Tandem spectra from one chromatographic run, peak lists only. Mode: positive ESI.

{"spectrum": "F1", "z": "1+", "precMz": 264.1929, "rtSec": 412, "msms": [
  {"mass_to_charge": 264.1935, "y": 100},
  {"mass_to_charge": 246.1852, "y": 3},
  {"mass_to_charge": 246.1582, "y": 2},
  {"mass_to_charge": 245.1539, "y": 3},
  {"mass_to_charge": 232.1338, "y": 1},
  {"mass_to_charge": 227.1428, "y": 1},
  {"mass_to_charge": 218.1259, "y": 2},
  {"mass_to_charge": 217.1596, "y": 2},
  {"mass_to_charge": 217.1225, "y": 3},
  {"mass_to_charge": 202.1313, "y": 2},
  {"mass_to_charge": 201.1276, "y": 5},
  {"mass_to_charge": 190.0946, "y": 2},
  {"mass_to_charge": 189.0914, "y": 3},
  {"mass_to_charge": 183.0807, "y": 3},
  {"mass_to_charge": 175.1121, "y": 2},
  {"mass_to_charge": 165.0702, "y": 1},
  {"mass_to_charge": 150.0633, "y": 5},
  {"mass_to_charge": 149.0598, "y": 6}
]}

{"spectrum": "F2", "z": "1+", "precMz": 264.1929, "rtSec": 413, "msms": [
  {"mass_to_charge": 247.1387, "y": 57},
  {"mass_to_charge": 246.1400, "y": 100},
  {"mass_to_charge": 245.1830, "y": 20},
  {"mass_to_charge": 236.0784, "y": 23},
  {"mass_to_charge": 235.0992, "y": 7},
  {"mass_to_charge": 232.2272, "y": 7},
  {"mass_to_charge": 229.0924, "y": 7},
  {"mass_to_charge": 228.2280, "y": 7},
  {"mass_to_charge": 218.1261, "y": 17},
  {"mass_to_charge": 206.0641, "y": 8},
  {"mass_to_charge": 202.0922, "y": 22},
  {"mass_to_charge": 201.0995, "y": 16},
  {"mass_to_charge": 190.0641, "y": 15},
  {"mass_to_charge": 189.1729, "y": 12},
  {"mass_to_charge": 178.1049, "y": 8},
  {"mass_to_charge": 150.0451, "y": 26},
  {"mass_to_charge": 149.0046, "y": 23},
  {"mass_to_charge": 113.0660, "y": 7}
]}

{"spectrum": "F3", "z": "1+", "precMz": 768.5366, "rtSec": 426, "msms": [
  {"mass_to_charge": 753.5345, "y": 16},
  {"mass_to_charge": 751.3467, "y": 69},
  {"mass_to_charge": 750.2628, "y": 32},
  {"mass_to_charge": 721.6732, "y": 16},
  {"mass_to_charge": 715.0065, "y": 14},
  {"mass_to_charge": 708.9163, "y": 35},
  {"mass_to_charge": 684.2313, "y": 16},
  {"mass_to_charge": 683.1390, "y": 14},
  {"mass_to_charge": 681.5231, "y": 15},
  {"mass_to_charge": 670.6150, "y": 78},
  {"mass_to_charge": 658.8898, "y": 18},
  {"mass_to_charge": 653.2810, "y": 22},
  {"mass_to_charge": 553.7724, "y": 13},
  {"mass_to_charge": 485.2044, "y": 45},
  {"mass_to_charge": 465.3737, "y": 58},
  {"mass_to_charge": 394.4680, "y": 15},
  {"mass_to_charge": 393.3096, "y": 100},
  {"mass_to_charge": 310.0851, "y": 15}
]}

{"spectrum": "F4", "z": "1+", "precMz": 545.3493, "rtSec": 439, "msms": [
  {"mass_to_charge": 528.2452, "y": 20},
  {"mass_to_charge": 527.2806, "y": 62},
  {"mass_to_charge": 510.2269, "y": 13},
  {"mass_to_charge": 503.4141, "y": 14},
  {"mass_to_charge": 487.2933, "y": 18},
  {"mass_to_charge": 485.2452, "y": 61},
  {"mass_to_charge": 471.3493, "y": 35},
  {"mass_to_charge": 469.3929, "y": 17},
  {"mass_to_charge": 460.8557, "y": 17},
  {"mass_to_charge": 457.3151, "y": 32},
  {"mass_to_charge": 429.3558, "y": 58},
  {"mass_to_charge": 413.2828, "y": 28},
  {"mass_to_charge": 377.2715, "y": 24},
  {"mass_to_charge": 376.3224, "y": 100},
  {"mass_to_charge": 313.2599, "y": 14},
  {"mass_to_charge": 255.1170, "y": 23},
  {"mass_to_charge": 170.0466, "y": 66},
  {"mass_to_charge": 169.0366, "y": 17}
]}

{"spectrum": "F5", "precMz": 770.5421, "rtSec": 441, "msms": [
  {"mass_to_charge": 753.5494, "y": 100},
  {"mass_to_charge": 752.7817, "y": 87},
  {"mass_to_charge": 749.3869, "y": 23},
  {"mass_to_charge": 728.2493, "y": 21},
  {"mass_to_charge": 726.3994, "y": 64},
  {"mass_to_charge": 712.4762, "y": 30},
  {"mass_to_charge": 711.4272, "y": 38},
  {"mass_to_charge": 697.4347, "y": 17},
  {"mass_to_charge": 685.3862, "y": 18},
  {"mass_to_charge": 680.5414, "y": 20},
  {"mass_to_charge": 673.6699, "y": 35},
  {"mass_to_charge": 669.7888, "y": 17},
  {"mass_to_charge": 531.4963, "y": 62},
  {"mass_to_charge": 466.2584, "y": 18},
  {"mass_to_charge": 465.4204, "y": 22},
  {"mass_to_charge": 398.3425, "y": 31},
  {"mass_to_charge": 395.3361, "y": 29},
  {"mass_to_charge": 362.2316, "y": 22}
]}

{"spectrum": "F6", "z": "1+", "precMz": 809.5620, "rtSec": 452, "msms": [
  {"mass_to_charge": 792.5375, "y": 9},
  {"mass_to_charge": 791.5355, "y": 9},
  {"mass_to_charge": 779.0142, "y": 8},
  {"mass_to_charge": 765.7533, "y": 10},
  {"mass_to_charge": 727.5079, "y": 8},
  {"mass_to_charge": 723.5673, "y": 16},
  {"mass_to_charge": 719.4031, "y": 6},
  {"mass_to_charge": 712.6085, "y": 13},
  {"mass_to_charge": 625.5606, "y": 7},
  {"mass_to_charge": 624.5958, "y": 11},
  {"mass_to_charge": 603.6487, "y": 6},
  {"mass_to_charge": 531.2358, "y": 7},
  {"mass_to_charge": 435.1620, "y": 10},
  {"mass_to_charge": 434.1817, "y": 100},
  {"mass_to_charge": 433.1365, "y": 10},
  {"mass_to_charge": 432.2863, "y": 13},
  {"mass_to_charge": 359.3821, "y": 6},
  {"mass_to_charge": 207.8831, "y": 9}
]}

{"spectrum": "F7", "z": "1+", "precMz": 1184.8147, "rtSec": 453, "msms": [
  {"mass_to_charge": 1166.7416, "y": 36},
  {"mass_to_charge": 1162.6888, "y": 55},
  {"mass_to_charge": 1153.0531, "y": 31},
  {"mass_to_charge": 1141.0433, "y": 27},
  {"mass_to_charge": 1131.8455, "y": 100},
  {"mass_to_charge": 1110.0972, "y": 18},
  {"mass_to_charge": 1100.2202, "y": 35},
  {"mass_to_charge": 1097.7716, "y": 75},
  {"mass_to_charge": 1080.1127, "y": 27},
  {"mass_to_charge": 1064.6726, "y": 22},
  {"mass_to_charge": 1036.9290, "y": 16},
  {"mass_to_charge": 1012.7996, "y": 27},
  {"mass_to_charge": 1006.0003, "y": 26},
  {"mass_to_charge": 892.5997, "y": 32},
  {"mass_to_charge": 876.9370, "y": 46},
  {"mass_to_charge": 872.3377, "y": 31},
  {"mass_to_charge": 838.9380, "y": 18},
  {"mass_to_charge": 491.1910, "y": 17}
]}

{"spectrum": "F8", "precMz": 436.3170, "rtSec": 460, "msms": [
  {"mass_to_charge": 419.3969, "y": 21},
  {"mass_to_charge": 418.3362, "y": 46},
  {"mass_to_charge": 417.4442, "y": 8},
  {"mass_to_charge": 380.2983, "y": 4},
  {"mass_to_charge": 379.4603, "y": 4},
  {"mass_to_charge": 378.3349, "y": 32},
  {"mass_to_charge": 377.3102, "y": 100},
  {"mass_to_charge": 376.2121, "y": 33},
  {"mass_to_charge": 373.3323, "y": 7},
  {"mass_to_charge": 354.4091, "y": 3},
  {"mass_to_charge": 352.2633, "y": 6},
  {"mass_to_charge": 344.3393, "y": 3},
  {"mass_to_charge": 340.2162, "y": 3},
  {"mass_to_charge": 337.3928, "y": 4},
  {"mass_to_charge": 324.9968, "y": 7},
  {"mass_to_charge": 322.2230, "y": 5},
  {"mass_to_charge": 250.1885, "y": 4},
  {"mass_to_charge": 217.2732, "y": 5}
]}

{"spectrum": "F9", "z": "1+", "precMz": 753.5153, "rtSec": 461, "msms": [
  {"mass_to_charge": 378.3043, "y": 60},
  {"mass_to_charge": 377.3224, "y": 100},
  {"mass_to_charge": 376.2940, "y": 60}
]}

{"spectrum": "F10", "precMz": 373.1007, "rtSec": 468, "msms": [
  {"mass_to_charge": 373.3024, "y": 28},
  {"mass_to_charge": 373.2592, "y": 18},
  {"mass_to_charge": 373.1989, "y": 99},
  {"mass_to_charge": 373.0468, "y": 31},
  {"mass_to_charge": 372.2235, "y": 100},
  {"mass_to_charge": 372.1604, "y": 39}
]}

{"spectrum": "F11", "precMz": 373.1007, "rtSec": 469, "msms": [
  {"mass_to_charge": 357.2028, "y": 7},
  {"mass_to_charge": 356.1594, "y": 35},
  {"mass_to_charge": 355.2522, "y": 100},
  {"mass_to_charge": 345.1807, "y": 12},
  {"mass_to_charge": 341.4057, "y": 8},
  {"mass_to_charge": 337.1435, "y": 12},
  {"mass_to_charge": 327.2948, "y": 8},
  {"mass_to_charge": 323.3051, "y": 9},
  {"mass_to_charge": 315.2796, "y": 14},
  {"mass_to_charge": 312.2743, "y": 6},
  {"mass_to_charge": 310.3120, "y": 7},
  {"mass_to_charge": 300.3282, "y": 10},
  {"mass_to_charge": 297.3094, "y": 8},
  {"mass_to_charge": 261.2165, "y": 7},
  {"mass_to_charge": 255.2034, "y": 12},
  {"mass_to_charge": 245.0611, "y": 7},
  {"mass_to_charge": 239.2992, "y": 7},
  {"mass_to_charge": 233.0926, "y": 7}
]}

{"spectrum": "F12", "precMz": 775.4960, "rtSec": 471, "msms": [
  {"mass_to_charge": 400.2471, "y": 58},
  {"mass_to_charge": 399.2444, "y": 100},
  {"mass_to_charge": 398.2413, "y": 59}
]}

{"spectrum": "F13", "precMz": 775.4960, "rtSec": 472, "msms": [
  {"mass_to_charge": 400.2402, "y": 61},
  {"mass_to_charge": 399.2654, "y": 100},
  {"mass_to_charge": 398.2571, "y": 56}
]}

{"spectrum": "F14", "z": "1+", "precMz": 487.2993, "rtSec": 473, "msms": [
  {"mass_to_charge": 431.2342, "y": 16},
  {"mass_to_charge": 375.1722, "y": 100},
  {"mass_to_charge": 319.1094, "y": 18}
]}

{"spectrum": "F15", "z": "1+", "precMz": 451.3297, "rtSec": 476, "msms": [
  {"mass_to_charge": 442.9765, "y": 6},
  {"mass_to_charge": 435.2256, "y": 11},
  {"mass_to_charge": 434.3407, "y": 19},
  {"mass_to_charge": 433.3901, "y": 36},
  {"mass_to_charge": 416.2473, "y": 4},
  {"mass_to_charge": 406.4546, "y": 7},
  {"mass_to_charge": 405.3737, "y": 4},
  {"mass_to_charge": 395.1613, "y": 9},
  {"mass_to_charge": 394.3148, "y": 4},
  {"mass_to_charge": 393.2899, "y": 18},
  {"mass_to_charge": 391.3839, "y": 23},
  {"mass_to_charge": 378.4292, "y": 7},
  {"mass_to_charge": 377.3171, "y": 9},
  {"mass_to_charge": 376.2782, "y": 100},
  {"mass_to_charge": 341.3177, "y": 4},
  {"mass_to_charge": 338.2276, "y": 4},
  {"mass_to_charge": 319.3424, "y": 4},
  {"mass_to_charge": 279.2513, "y": 4}
]}

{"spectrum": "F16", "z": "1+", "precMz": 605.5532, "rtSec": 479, "msms": [
  {"mass_to_charge": 588.3008, "y": 19},
  {"mass_to_charge": 587.3798, "y": 27},
  {"mass_to_charge": 547.4373, "y": 96},
  {"mass_to_charge": 546.4691, "y": 20},
  {"mass_to_charge": 532.9078, "y": 7},
  {"mass_to_charge": 531.6987, "y": 20},
  {"mass_to_charge": 511.5319, "y": 6},
  {"mass_to_charge": 493.5637, "y": 6},
  {"mass_to_charge": 321.3578, "y": 20},
  {"mass_to_charge": 267.2525, "y": 44},
  {"mass_to_charge": 265.2501, "y": 100},
  {"mass_to_charge": 230.2527, "y": 24},
  {"mass_to_charge": 181.2319, "y": 7},
  {"mass_to_charge": 167.1888, "y": 7},
  {"mass_to_charge": 163.1533, "y": 7},
  {"mass_to_charge": 149.0857, "y": 7},
  {"mass_to_charge": 137.1286, "y": 8},
  {"mass_to_charge": 135.0522, "y": 10}
]}

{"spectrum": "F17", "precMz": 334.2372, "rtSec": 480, "msms": [
  {"mass_to_charge": 317.2874, "y": 2},
  {"mass_to_charge": 316.2149, "y": 6},
  {"mass_to_charge": 306.2776, "y": 19},
  {"mass_to_charge": 251.0740, "y": 7},
  {"mass_to_charge": 250.1156, "y": 100},
  {"mass_to_charge": 234.2479, "y": 4},
  {"mass_to_charge": 194.0750, "y": 4}
]}

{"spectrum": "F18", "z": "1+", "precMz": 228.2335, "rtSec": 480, "msms": [
  {"mass_to_charge": 228.2324, "y": 100},
  {"mass_to_charge": 219.1130, "y": 2},
  {"mass_to_charge": 213.0658, "y": 1},
  {"mass_to_charge": 201.1024, "y": 2},
  {"mass_to_charge": 199.0873, "y": 1},
  {"mass_to_charge": 102.0912, "y": 1}
]}

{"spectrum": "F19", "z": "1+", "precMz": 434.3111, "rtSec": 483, "msms": [
  {"mass_to_charge": 434.3129, "y": 45},
  {"mass_to_charge": 427.7926, "y": 3},
  {"mass_to_charge": 408.7042, "y": 3},
  {"mass_to_charge": 403.6522, "y": 3},
  {"mass_to_charge": 382.6882, "y": 3},
  {"mass_to_charge": 376.2596, "y": 100},
  {"mass_to_charge": 372.7026, "y": 4},
  {"mass_to_charge": 349.7278, "y": 3},
  {"mass_to_charge": 293.1833, "y": 4},
  {"mass_to_charge": 247.2597, "y": 4},
  {"mass_to_charge": 201.7675, "y": 3},
  {"mass_to_charge": 196.9020, "y": 3},
  {"mass_to_charge": 190.8456, "y": 3},
  {"mass_to_charge": 159.7986, "y": 3}
]}

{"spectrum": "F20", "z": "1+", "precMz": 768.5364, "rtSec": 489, "msms": [
  {"mass_to_charge": 751.4514, "y": 100},
  {"mass_to_charge": 749.8842, "y": 20},
  {"mass_to_charge": 723.3248, "y": 3},
  {"mass_to_charge": 717.0950, "y": 7},
  {"mass_to_charge": 710.5244, "y": 4},
  {"mass_to_charge": 708.8821, "y": 6},
  {"mass_to_charge": 683.4350, "y": 7},
  {"mass_to_charge": 670.7213, "y": 14},
  {"mass_to_charge": 505.3690, "y": 6},
  {"mass_to_charge": 503.1396, "y": 3},
  {"mass_to_charge": 484.3015, "y": 9},
  {"mass_to_charge": 465.3558, "y": 3},
  {"mass_to_charge": 443.3615, "y": 5},
  {"mass_to_charge": 393.3309, "y": 74},
  {"mass_to_charge": 391.3205, "y": 4},
  {"mass_to_charge": 376.3298, "y": 77},
  {"mass_to_charge": 207.9619, "y": 3}
]}

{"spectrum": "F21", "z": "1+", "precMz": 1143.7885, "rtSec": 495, "msms": [
  {"mass_to_charge": 1126.1870, "y": 30},
  {"mass_to_charge": 1099.7542, "y": 11},
  {"mass_to_charge": 1085.5178, "y": 40},
  {"mass_to_charge": 1072.3528, "y": 70},
  {"mass_to_charge": 1065.6764, "y": 88},
  {"mass_to_charge": 1062.5122, "y": 15},
  {"mass_to_charge": 1058.4872, "y": 48},
  {"mass_to_charge": 1016.5143, "y": 47},
  {"mass_to_charge": 902.4507, "y": 53},
  {"mass_to_charge": 901.4272, "y": 86},
  {"mass_to_charge": 879.7833, "y": 76},
  {"mass_to_charge": 868.3558, "y": 32},
  {"mass_to_charge": 858.0687, "y": 25},
  {"mass_to_charge": 799.3389, "y": 29},
  {"mass_to_charge": 738.6122, "y": 46},
  {"mass_to_charge": 541.0494, "y": 100}
]}

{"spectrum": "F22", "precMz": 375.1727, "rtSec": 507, "msms": [
  {"mass_to_charge": 358.2233, "y": 63},
  {"mass_to_charge": 319.0795, "y": 11},
  {"mass_to_charge": 302.1658, "y": 51},
  {"mass_to_charge": 293.1796, "y": 100},
  {"mass_to_charge": 292.1935, "y": 7},
  {"mass_to_charge": 275.2358, "y": 4},
  {"mass_to_charge": 209.0285, "y": 11}
]}

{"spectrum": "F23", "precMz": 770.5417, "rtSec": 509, "msms": [
  {"mass_to_charge": 754.2416, "y": 34},
  {"mass_to_charge": 753.4755, "y": 80},
  {"mass_to_charge": 752.4686, "y": 100},
  {"mass_to_charge": 734.9655, "y": 27},
  {"mass_to_charge": 728.1530, "y": 32},
  {"mass_to_charge": 713.2303, "y": 57},
  {"mass_to_charge": 711.4290, "y": 70},
  {"mass_to_charge": 699.2236, "y": 51},
  {"mass_to_charge": 686.4411, "y": 47},
  {"mass_to_charge": 683.9549, "y": 30},
  {"mass_to_charge": 630.0521, "y": 38},
  {"mass_to_charge": 590.1094, "y": 34},
  {"mass_to_charge": 532.1492, "y": 26},
  {"mass_to_charge": 531.4017, "y": 69},
  {"mass_to_charge": 503.3286, "y": 31},
  {"mass_to_charge": 488.4587, "y": 25},
  {"mass_to_charge": 465.2870, "y": 27},
  {"mass_to_charge": 370.4329, "y": 30}
]}

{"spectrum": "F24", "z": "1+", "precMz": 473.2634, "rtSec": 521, "msms": [
  {"mass_to_charge": 457.1198, "y": 7},
  {"mass_to_charge": 456.3499, "y": 55},
  {"mass_to_charge": 455.3664, "y": 64},
  {"mass_to_charge": 454.3799, "y": 9},
  {"mass_to_charge": 441.4355, "y": 10},
  {"mass_to_charge": 438.4449, "y": 7},
  {"mass_to_charge": 437.4102, "y": 15},
  {"mass_to_charge": 425.3495, "y": 7},
  {"mass_to_charge": 417.3796, "y": 38},
  {"mass_to_charge": 415.3313, "y": 9},
  {"mass_to_charge": 414.4724, "y": 12},
  {"mass_to_charge": 413.3194, "y": 32},
  {"mass_to_charge": 376.3946, "y": 9},
  {"mass_to_charge": 374.2769, "y": 100},
  {"mass_to_charge": 371.3513, "y": 12},
  {"mass_to_charge": 355.2747, "y": 9},
  {"mass_to_charge": 353.3098, "y": 7},
  {"mass_to_charge": 338.2744, "y": 7}
]}

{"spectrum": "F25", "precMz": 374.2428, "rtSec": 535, "msms": [
  {"mass_to_charge": 357.2741, "y": 6},
  {"mass_to_charge": 356.3514, "y": 10},
  {"mass_to_charge": 355.4381, "y": 3},
  {"mass_to_charge": 319.1442, "y": 100},
  {"mass_to_charge": 318.3414, "y": 3},
  {"mass_to_charge": 291.2139, "y": 3},
  {"mass_to_charge": 290.2343, "y": 6},
  {"mass_to_charge": 263.0825, "y": 3}
]}

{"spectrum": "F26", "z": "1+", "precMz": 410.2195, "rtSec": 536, "msms": [
  {"mass_to_charge": 410.2203, "y": 100},
  {"mass_to_charge": 392.2104, "y": 1},
  {"mass_to_charge": 336.1478, "y": 2},
  {"mass_to_charge": 327.1475, "y": 1},
  {"mass_to_charge": 326.1625, "y": 2},
  {"mass_to_charge": 320.2219, "y": 1},
  {"mass_to_charge": 254.1751, "y": 1},
  {"mass_to_charge": 156.1385, "y": 2},
  {"mass_to_charge": 138.1282, "y": 1},
  {"mass_to_charge": 123.1169, "y": 1}
]}

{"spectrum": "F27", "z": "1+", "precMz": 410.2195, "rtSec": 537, "msms": [
  {"mass_to_charge": 395.4418, "y": 17},
  {"mass_to_charge": 393.2466, "y": 47},
  {"mass_to_charge": 392.3364, "y": 100},
  {"mass_to_charge": 391.3556, "y": 22},
  {"mass_to_charge": 377.3217, "y": 13},
  {"mass_to_charge": 376.3297, "y": 29},
  {"mass_to_charge": 350.3057, "y": 20},
  {"mass_to_charge": 336.2157, "y": 24},
  {"mass_to_charge": 327.2560, "y": 37},
  {"mass_to_charge": 326.3171, "y": 12},
  {"mass_to_charge": 320.3134, "y": 20},
  {"mass_to_charge": 310.3050, "y": 14},
  {"mass_to_charge": 280.2512, "y": 17},
  {"mass_to_charge": 255.2619, "y": 14},
  {"mass_to_charge": 254.2033, "y": 39},
  {"mass_to_charge": 235.2099, "y": 11},
  {"mass_to_charge": 156.1465, "y": 42},
  {"mass_to_charge": 138.0723, "y": 25}
]}

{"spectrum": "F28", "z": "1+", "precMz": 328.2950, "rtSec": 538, "msms": [
  {"mass_to_charge": 310.1512, "y": 44},
  {"mass_to_charge": 245.0898, "y": 20},
  {"mass_to_charge": 240.1631, "y": 24},
  {"mass_to_charge": 237.2580, "y": 19},
  {"mass_to_charge": 234.0382, "y": 23},
  {"mass_to_charge": 206.0895, "y": 100},
  {"mass_to_charge": 205.0865, "y": 44},
  {"mass_to_charge": 180.1087, "y": 76},
  {"mass_to_charge": 179.1035, "y": 79},
  {"mass_to_charge": 160.8226, "y": 18},
  {"mass_to_charge": 150.0632, "y": 29},
  {"mass_to_charge": 149.0593, "y": 55},
  {"mass_to_charge": 148.9598, "y": 18},
  {"mass_to_charge": 142.8994, "y": 20},
  {"mass_to_charge": 140.0392, "y": 18},
  {"mass_to_charge": 105.0333, "y": 54},
  {"mass_to_charge": 104.0448, "y": 20},
  {"mass_to_charge": 98.9845, "y": 43}
]}

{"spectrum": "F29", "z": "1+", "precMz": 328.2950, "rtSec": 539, "msms": [
  {"mass_to_charge": 311.2201, "y": 68},
  {"mass_to_charge": 310.2236, "y": 100},
  {"mass_to_charge": 300.2591, "y": 7},
  {"mass_to_charge": 293.2048, "y": 10},
  {"mass_to_charge": 292.2435, "y": 8},
  {"mass_to_charge": 283.1987, "y": 7},
  {"mass_to_charge": 270.2364, "y": 8},
  {"mass_to_charge": 268.1663, "y": 7},
  {"mass_to_charge": 256.2822, "y": 11},
  {"mass_to_charge": 253.0901, "y": 25},
  {"mass_to_charge": 252.0681, "y": 9},
  {"mass_to_charge": 250.9864, "y": 13},
  {"mass_to_charge": 240.2417, "y": 9},
  {"mass_to_charge": 207.1443, "y": 8},
  {"mass_to_charge": 206.1048, "y": 18},
  {"mass_to_charge": 205.0791, "y": 20},
  {"mass_to_charge": 195.1665, "y": 7},
  {"mass_to_charge": 149.0077, "y": 9}
]}

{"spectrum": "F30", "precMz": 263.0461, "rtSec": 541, "msms": [
  {"mass_to_charge": 245.1865, "y": 83},
  {"mass_to_charge": 244.2065, "y": 7},
  {"mass_to_charge": 235.2160, "y": 5},
  {"mass_to_charge": 221.1108, "y": 3},
  {"mass_to_charge": 217.1154, "y": 41},
  {"mass_to_charge": 207.0806, "y": 13},
  {"mass_to_charge": 205.0980, "y": 3},
  {"mass_to_charge": 203.1280, "y": 4},
  {"mass_to_charge": 189.1261, "y": 3},
  {"mass_to_charge": 179.0810, "y": 3},
  {"mass_to_charge": 163.1539, "y": 10},
  {"mass_to_charge": 149.0598, "y": 5},
  {"mass_to_charge": 141.0000, "y": 100},
  {"mass_to_charge": 135.0091, "y": 6},
  {"mass_to_charge": 123.0051, "y": 6},
  {"mass_to_charge": 113.1030, "y": 10},
  {"mass_to_charge": 109.0885, "y": 3},
  {"mass_to_charge": 95.1216, "y": 3}
]}

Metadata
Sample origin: Homo sapiens
Acquired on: LTQ Orbitrap Velos
Preparation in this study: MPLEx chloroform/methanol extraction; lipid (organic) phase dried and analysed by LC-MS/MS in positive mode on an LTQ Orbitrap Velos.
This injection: material: Calu-3 2B4 cells; method: lipidomics, positive mode; time: 12 hours; treatment: mock infection
Dataset: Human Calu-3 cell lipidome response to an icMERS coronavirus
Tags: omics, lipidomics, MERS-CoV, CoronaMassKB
